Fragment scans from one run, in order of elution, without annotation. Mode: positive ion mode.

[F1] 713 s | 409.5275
- S (above 33% of base peak): 391.242; 335.108; 334.119; 321.199; 309.217; 268.151; 267.168; 213.087
- M (8-33%): 392.339; 390.282; 378.134; 310.140; 307.081; 296.117; 295.201; 293.157; 283.106; 266.106; 265.129; 251.108; 249.165; 241.087; 227.184; 223.081; 211.046; 199.120; 195.139; 185.102

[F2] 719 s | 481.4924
- S (above 33% of base peak): 463.291; 355.192; 283.150
- M (8-33%): 465.353; 465.212; 464.360; 462.285; 411.218; 356.261; 284.117; 240.279
- W (below 8%): 476.772; 466.270; 464.149; 452.024; 449.042; 447.308; 437.415; 427.178; 424.148; 402.970; 387.901; 369.134; 349.291; 312.367; 265.121; 243.209; 176.906

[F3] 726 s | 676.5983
- S (above 33% of base peak): 563.271; 549.286; 350.135; 336.151
- M (8-33%): 564.243; 550.261; 464.206; 463.242; 449.267; 354.192; 351.151; 337.158; 232.104; 218.061
- W (below 8%): 668.429; 565.292; 551.246; 477.260; 467.288; 450.250; 338.107; 236.135

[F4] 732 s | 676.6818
- S (above 33% of base peak): 563.290; 549.276; 350.168; 336.132
- M (8-33%): 564.276; 550.328; 464.225; 463.245; 449.241; 354.112; 351.186; 337.132; 218.085
- W (below 8%): 565.196; 551.211; 467.114; 450.216; 368.169; 355.103; 338.079; 236.165; 233.153; 232.097

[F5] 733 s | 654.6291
- S (above 33% of base peak): 541.264; 441.257; 214.103; 210.122; 196.120
- M (8-33%): 626.357; 542.193; 528.215; 527.304; 427.316; 228.142; 211.159
- W (below 8%): 636.488; 634.388; 619.456; 615.278; 526.252; 459.247; 444.822; 442.348; 428.228; 414.138; 413.122; 387.150; 328.259; 314.143; 200.128; 185.980

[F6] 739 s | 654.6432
- S (above 33% of base peak): 636.458; 635.282; 541.257; 527.232; 228.121; 214.088; 210.115; 196.072
- M (8-33%): 644.145; 638.138; 637.439; 637.203; 636.876; 634.689; 626.343; 624.182; 623.164; 620.258; 609.318; 609.053; 607.222; 483.264; 459.251; 442.221; 441.185; 419.290; 367.192; 361.132

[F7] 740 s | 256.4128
- S (above 33% of base peak): 237.173; 219.183
- M (8-33%): 238.078; 212.999; 185.102; 172.054; 171.090; 163.103; 159.115; 157.121; 153.072; 139.123; 137.078; 125.084
- W (below 8%): 252.928; 220.155; 214.184; 183.016; 173.075; 167.207; 166.981; 155.991; 151.044; 149.117; 135.068; 123.058; 116.119; 105.146

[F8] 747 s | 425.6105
- S (above 33% of base peak): 407.246
- M (8-33%): 408.252; 397.272; 231.105; 189.094
- W (below 8%): 409.268; 406.256; 398.259; 390.334; 389.248; 379.284; 361.209; 355.238; 343.165; 341.144; 337.217; 327.168; 325.213; 323.150; 310.121; 301.092; 295.141; 285.115; 232.029; 213.061; 193.114; 186.926; 175.047

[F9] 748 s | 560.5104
- S (above 33% of base peak): 543.319; 543.001; 542.257; 541.993; 516.149; 515.028; 499.070; 497.057; 427.278; 401.322
- M (8-33%): 544.416; 541.470; 540.977; 527.380; 526.001; 525.064; 518.331; 481.029; 469.247; 411.256; 409.283; 399.333; 394.337; 393.288; 391.248; 383.270; 324.300; 205.053

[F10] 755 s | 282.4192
- S (above 33% of base peak): 265.214; 247.237
- M (8-33%): 266.213; 248.248; 191.156; 177.172; 163.187; 149.133; 135.120; 109.120
- W (below 8%): 226.174; 198.154; 181.119; 180.056; 167.151; 165.181; 156.173; 153.110; 151.130; 142.155; 139.128; 137.159; 128.100; 125.110; 121.118; 114.146; 111.100; 107.133

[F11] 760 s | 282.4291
- S (above 33% of base peak): 265.231; 263.224; 247.198
- M (8-33%): 266.223; 248.255; 245.134; 191.132; 177.193; 163.152; 151.135; 149.075; 137.108; 135.093; 111.105; 107.104
- W (below 8%): 264.167; 212.160; 179.093; 171.141; 170.158; 165.105; 156.125; 139.110; 128.148; 125.091; 123.106; 121.005; 114.106

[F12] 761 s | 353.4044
- S (above 33% of base peak): 336.135; 334.052; 240.272; 239.053; 235.240; 224.928; 171.147
- M (8-33%): 334.140; 325.021; 324.272; 319.359; 318.084; 310.303; 309.272; 301.271; 277.178; 267.029; 222.928; 200.178; 193.146; 133.084; 124.084; 100.101
- W (below 8%): 335.146; 330.923; 263.020; 238.174; 140.954

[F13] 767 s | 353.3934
- S (above 33% of base peak): 335.202; 334.136
- M (8-33%): 339.709; 333.183; 323.284; 315.211; 305.234
- W (below 8%): 316.070; 310.226; 295.043; 293.147; 284.242; 280.085; 254.053; 241.065; 239.075; 238.772; 225.179; 223.058; 177.209; 176.022

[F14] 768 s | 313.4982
- S (above 33% of base peak): 296.319; 257.313; 253.005; 252.015; 124.938
- M (8-33%): 304.865; 297.224; 295.130; 294.166; 279.136; 278.085; 277.290; 270.022; 268.147; 267.053; 257.063; 245.053; 244.147; 239.014; 203.169; 197.025; 158.871; 151.120; 138.995; 137.156; 123.132; 113.072; 109.102

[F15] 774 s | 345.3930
- S (above 33% of base peak): 327.182; 313.167; 295.169
- M (8-33%): 338.337; 326.214; 325.353; 308.969; 296.210; 285.114; 277.222; 267.141; 257.189; 249.211; 244.932; 241.140; 239.139; 235.114; 231.062; 211.037; 203.153; 201.029; 189.149; 187.156
- W (below 8%): 328.289; 299.176; 291.089; 287.148; 133.045

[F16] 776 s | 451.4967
- S (above 33% of base peak): 436.362; 435.360; 434.293; 433.203; 417.021; 405.173; 337.136; 325.148; 324.187; 268.263; 239.071; 212.182
- M (8-33%): 449.459; 441.895; 435.010; 433.684; 415.201; 393.242; 388.240; 368.333; 352.304; 334.077; 319.116; 311.102; 310.317; 300.198; 296.163; 184.122

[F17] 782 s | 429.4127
- S (above 33% of base peak): 411.292; 410.283; 393.303; 311.304
- M (8-33%): 427.396; 412.247; 409.219; 394.256; 392.243; 387.144; 384.265; 383.354; 382.073; 341.080; 316.179; 309.267; 285.095; 283.284; 269.165
- W (below 8%): 414.197; 398.356; 397.337; 388.098; 368.410; 315.111; 310.223; 267.169; 216.150

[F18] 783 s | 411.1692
- S (above 33% of base peak): 391.278; 285.145; 284.116; 283.158; 267.136
- M (8-33%): 393.259; 392.317; 366.254; 365.205; 351.205; 321.211; 307.208; 286.162; 269.183; 268.159; 266.179; 265.117; 249.094; 229.166; 227.132; 225.095; 223.075; 213.146; 211.100; 209.101; 201.137; 173.119; 171.062

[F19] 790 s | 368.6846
- S (above 33% of base peak): 177.016
- M (8-33%): 351.903; 351.262; 350.212; 344.213; 326.241; 323.199; 308.209; 280.209; 228.209; 205.085; 185.116; 117.116
- W (below 8%): 352.369; 345.241; 344.364; 333.334; 332.334; 327.178; 323.386; 321.240; 313.114; 299.085; 240.990; 198.053; 191.115; 172.957; 161.052

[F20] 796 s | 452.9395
- S (above 33% of base peak): 312.342
- M (8-33%): 435.247; 425.320; 313.371; 310.338
- W (below 8%): 436.310; 426.300; 417.274; 408.327; 407.258; 311.228; 184.236; 172.182

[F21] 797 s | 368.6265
- S (above 33% of base peak): 176.993
- M (8-33%): 349.391; 346.055; 323.147; 229.130; 213.209
- W (below 8%): 356.301; 353.992; 352.281; 351.270; 333.273; 330.991; 324.282; 310.866; 309.147; 299.178; 298.209; 265.272; 261.210; 249.096; 239.084; 228.257; 205.149; 186.210; 177.971

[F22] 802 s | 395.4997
- S (above 33% of base peak): 375.090; 374.284; 373.915; 373.146; 372.869; 372.328; 372.000; 360.397; 354.061; 349.318; 333.060
- M (8-33%): 392.753; 391.718; 390.882; 378.313; 376.310; 373.424; 366.719; 361.359; 355.232; 354.741; 325.204; 322.303; 314.988; 269.143; 245.178; 185.908; 172.834

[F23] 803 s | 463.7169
- S (above 33% of base peak): 356.188; 355.229
- M (8-33%): 446.215; 445.333; 445.169; 444.437; 431.218; 427.211; 421.288; 410.089; 395.261; 336.123; 324.401
- W (below 8%): 447.369; 446.456; 444.788; 444.241; 419.242; 416.166; 377.219; 365.154; 337.138; 335.240; 306.136; 287.159; 266.712; 255.042; 161.209

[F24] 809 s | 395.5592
- S (above 33% of base peak): 377.238; 349.148; 327.198; 311.153; 269.122
- M (8-33%): 382.116; 379.367; 378.189; 376.203; 373.958; 348.244; 337.281; 336.226; 335.204; 328.130; 325.309; 323.236; 317.015; 303.259; 293.253; 282.134; 281.183; 270.200; 268.109; 241.144; 239.090; 204.062; 195.040

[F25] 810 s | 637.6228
- S (above 33% of base peak): 620.401; 619.342; 491.335; 339.233
- M (8-33%): 621.380; 618.450; 606.361; 601.374; 592.301; 492.363; 463.295; 337.207; 321.141
- W (below 8%): 617.957; 600.105; 590.743; 583.349; 568.957; 485.288; 477.268; 464.371; 453.200; 447.205; 427.059; 338.171; 322.139; 310.023; 250.178

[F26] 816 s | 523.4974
- S (above 33% of base peak): 463.281
- M (8-33%): 464.259; 403.267; 365.278
- W (below 8%): 465.294; 404.275; 381.278; 366.239

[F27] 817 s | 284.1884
- S (above 33% of base peak): 265.241; 247.190
- M (8-33%): 266.199; 264.235; 248.226; 227.104; 210.991; 199.093; 189.023; 157.167; 116.069; 107.112; 102.133
- W (below 8%): 261.715; 237.243; 224.123; 213.171; 212.233; 185.195; 183.114; 182.085; 181.082; 179.115; 163.043; 159.015; 133.048; 122.982; 101.107

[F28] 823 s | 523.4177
- S (above 33% of base peak): 463.287
- M (8-33%): 505.327; 504.288; 503.434; 500.208; 479.339; 465.291; 464.426; 464.120; 451.302; 381.361; 365.234; 298.275
- W (below 8%): 506.543; 503.747; 488.241; 481.161; 422.224; 403.185; 389.197; 377.036; 366.309; 328.179; 327.087; 300.158; 266.122; 251.164; 197.052

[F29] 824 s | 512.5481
- S (above 33% of base peak): 495.233; 494.279; 492.319; 476.103; 437.180; 435.222; 341.298; 327.171; 283.236; 256.253
- M (8-33%): 493.301; 481.397; 479.232; 466.286; 465.143; 455.306; 442.228; 438.230; 437.318; 436.216; 377.385; 371.178; 338.109; 322.232; 301.140; 284.302; 257.305; 227.056

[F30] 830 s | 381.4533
- S (above 33% of base peak): 343.272; 339.991; 339.076; 321.116; 305.241; 134.897
- M (8-33%): 372.991; 365.959; 357.084; 345.170; 341.116; 340.187; 335.369; 335.022; 325.272; 318.110; 312.210; 307.115; 294.334; 227.053; 219.240; 215.178; 177.990; 115.116
- W (below 8%): 342.167; 295.178; 284.177; 252.142

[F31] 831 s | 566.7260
- S (above 33% of base peak): 388.212; 387.218; 341.307
- M (8-33%): 388.771; 387.721; 386.226; 385.714; 342.368
- W (below 8%): 549.679; 548.520; 518.556; 518.147; 509.156; 436.489; 433.258; 415.228; 413.111; 411.147; 397.184; 389.681; 360.170; 335.178; 279.116; 267.084; 254.156; 194.240; 175.022; 169.022

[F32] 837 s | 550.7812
- S (above 33% of base peak): 294.242
- M (8-33%): 532.494; 300.307; 295.244; 282.279
- W (below 8%): 533.604; 514.441; 301.345; 283.322

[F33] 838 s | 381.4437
- S (above 33% of base peak): 363.354; 362.204; 339.105
- M (8-33%): 364.069; 363.124; 358.900; 358.292; 345.303; 344.210; 341.304; 340.194; 336.116; 326.205; 296.180; 284.116; 273.116; 255.115; 250.741; 238.047; 236.966; 225.147; 217.115; 203.145; 190.105; 135.158; 109.098

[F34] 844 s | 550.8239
- S (above 33% of base peak): 294.272
- M (8-33%): 533.381; 532.451; 531.380; 300.241; 295.287; 282.238
- W (below 8%): 535.305; 531.877; 520.915; 506.360; 505.186; 504.308; 491.306; 484.366; 477.285; 465.167; 451.299; 447.352; 409.220; 393.195; 343.149; 298.151; 296.235; 271.250; 265.279; 264.299; 238.996

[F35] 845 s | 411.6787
- S (above 33% of base peak): 393.293; 341.199; 287.166; 285.152; 269.125
- M (8-33%): 395.227; 353.240; 327.152; 323.206; 288.164; 286.156; 284.129; 283.166; 270.167; 268.142; 267.130; 251.099; 239.171; 231.126; 227.126; 191.067; 187.132; 161.071; 159.048; 149.114; 147.068; 145.175; 139.063

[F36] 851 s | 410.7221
- S (above 33% of base peak): 339.219; 285.163
- M (8-33%): 391.301; 340.163; 321.150; 297.140; 286.156; 283.145; 267.140; 257.108; 229.057; 189.065; 133.110
- W (below 8%): 353.232; 325.131; 313.192; 311.162; 287.142; 284.173; 282.167; 269.132; 265.125; 243.174; 217.091; 215.091; 203.096; 191.126; 190.116

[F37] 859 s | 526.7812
- S (above 33% of base peak): 270.244
- M (8-33%): 300.228; 271.281
- W (below 8%): 508.561; 327.131; 301.269; 282.301; 264.164

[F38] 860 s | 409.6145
- S (above 33% of base peak): 391.240; 296.175; 285.121; 283.137
- M (8-33%): 392.239; 367.162; 363.111; 340.198; 339.204; 298.177; 297.143; 272.121; 269.161; 267.061; 243.135; 240.112; 217.089; 211.045; 190.054; 187.237; 162.161; 147.132; 133.090
- W (below 8%): 323.300; 291.162; 248.985; 213.100; 189.009

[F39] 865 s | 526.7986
- S (above 33% of base peak): 270.294
- M (8-33%): 300.336; 271.271
- W (below 8%): 510.429; 509.348; 508.444; 327.106; 301.260; 283.138; 282.257

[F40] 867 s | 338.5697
- S (above 33% of base peak): 321.287; 303.279
- M (8-33%): 322.290; 304.329; 254.228; 191.124; 163.132; 149.126; 135.145; 111.140
- W (below 8%): 282.248; 268.250; 247.210; 240.214; 238.220; 237.179; 233.198; 226.174; 219.231; 205.197; 198.208; 195.172; 177.159; 153.134; 142.189; 139.126; 137.164; 121.140

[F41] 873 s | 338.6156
- S (above 33% of base peak): 321.316; 303.310
- M (8-33%): 322.307; 304.294; 226.157; 163.124; 149.087; 121.101
- W (below 8%): 268.184; 254.182; 247.206; 240.177; 237.149; 233.219; 223.193; 221.270; 219.178; 212.186; 205.192; 198.148; 184.112; 179.085; 151.078; 137.129; 135.108; 125.165; 123.139; 109.085

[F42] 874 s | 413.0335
- S (above 33% of base peak): 394.297; 393.298; 301.107
- M (8-33%): 341.293; 329.073; 295.299; 269.154; 231.127; 188.961
- W (below 8%): 407.460; 397.366; 395.422; 395.232; 347.110; 336.178; 328.088; 309.299; 309.121; 302.085; 287.142; 283.201; 270.172; 267.022; 265.084; 259.189; 257.072; 228.967; 227.066

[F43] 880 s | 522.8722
- S (above 33% of base peak): 298.346; 270.298
- M (8-33%): 299.351; 271.319
- W (below 8%): 300.313; 296.328; 268.313

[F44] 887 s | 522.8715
- S (above 33% of base peak): 505.294; 504.266; 298.359; 270.289
- W (below 8%): 512.366; 506.403; 503.339; 477.356; 463.220; 454.412; 434.439; 407.055; 395.084; 337.251; 296.292; 271.330; 268.240; 249.030; 149.034

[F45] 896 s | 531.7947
- S (above 33% of base peak): 515.298; 513.196; 495.344; 375.220; 365.273; 359.080; 350.158; 349.030; 291.143; 263.087; 195.155
- M (8-33%): 514.236; 509.819; 487.223; 486.343; 474.354; 473.146; 466.397; 460.834; 395.700; 384.991; 383.032; 376.148; 351.066; 349.141; 338.334; 203.022; 176.866

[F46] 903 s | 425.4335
- S (above 33% of base peak): 408.241; 407.266
- M (8-33%): 410.397; 405.246; 390.237; 389.058; 379.270; 378.147; 373.334; 368.241; 364.436; 340.301; 338.116; 328.241; 313.141; 299.085; 297.928; 283.116; 261.147; 227.178; 209.084; 199.053; 195.141; 189.178; 173.053; 163.084; 155.053; 148.928

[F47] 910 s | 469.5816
- S (above 33% of base peak): 452.261; 451.243; 423.327; 283.165
- M (8-33%): 460.483; 450.307; 426.255; 425.213; 424.360; 413.380; 412.378; 409.354; 408.298; 407.106; 398.162; 382.240; 355.983; 355.092; 341.204; 339.181; 335.025; 326.272; 325.196; 320.077; 282.928; 258.126; 228.970; 227.143

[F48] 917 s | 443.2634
- S (above 33% of base peak): 425.294; 424.375; 399.261; 261.091
- M (8-33%): 427.277; 426.229; 425.958; 423.296; 423.001; 415.097; 407.262; 396.835; 396.291; 395.350; 385.298; 365.169; 341.145; 315.364; 311.172; 306.814; 297.084; 283.127; 277.161; 275.044; 262.107; 258.248; 203.164; 160.976

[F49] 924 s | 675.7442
- S (above 33% of base peak): 657.512; 563.186; 549.259; 541.280; 419.120; 389.174; 336.176
- M (8-33%): 659.335; 658.363; 645.590; 645.268; 639.180; 564.249; 542.239; 516.521; 501.272; 463.228; 449.214; 417.147; 390.067; 388.836; 368.104; 355.959; 351.069; 285.109; 236.975; 236.101; 232.133

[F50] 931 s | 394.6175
- S (above 33% of base peak): 134.098
- M (8-33%): 323.239; 322.215; 282.175
- W (below 8%): 324.237; 308.233; 252.039; 173.154; 135.115

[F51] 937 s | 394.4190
- S (above 33% of base peak): 269.149; 268.134
- M (8-33%): 375.266; 335.197; 323.206; 322.242; 270.166; 267.123; 251.148; 211.108; 199.120; 134.089
- W (below 8%): 336.283; 324.250; 309.234; 297.220; 291.178; 283.193; 282.187; 265.174; 253.105; 249.193; 225.097; 223.131; 183.128; 171.106; 157.121; 135.120

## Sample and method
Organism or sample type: Fungi
Acquired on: amaZon X
Preparation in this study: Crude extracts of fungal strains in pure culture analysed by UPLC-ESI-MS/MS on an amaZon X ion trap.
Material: crude extract of pure fungal culture
Setting: root endosphere isolate
Method: UPLC-ESI-MS/MS, amaZon X
Data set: Metabolomics-based chemotaxonomy of root endophytic fungi - UPLC-ESI-MS/MS dataset
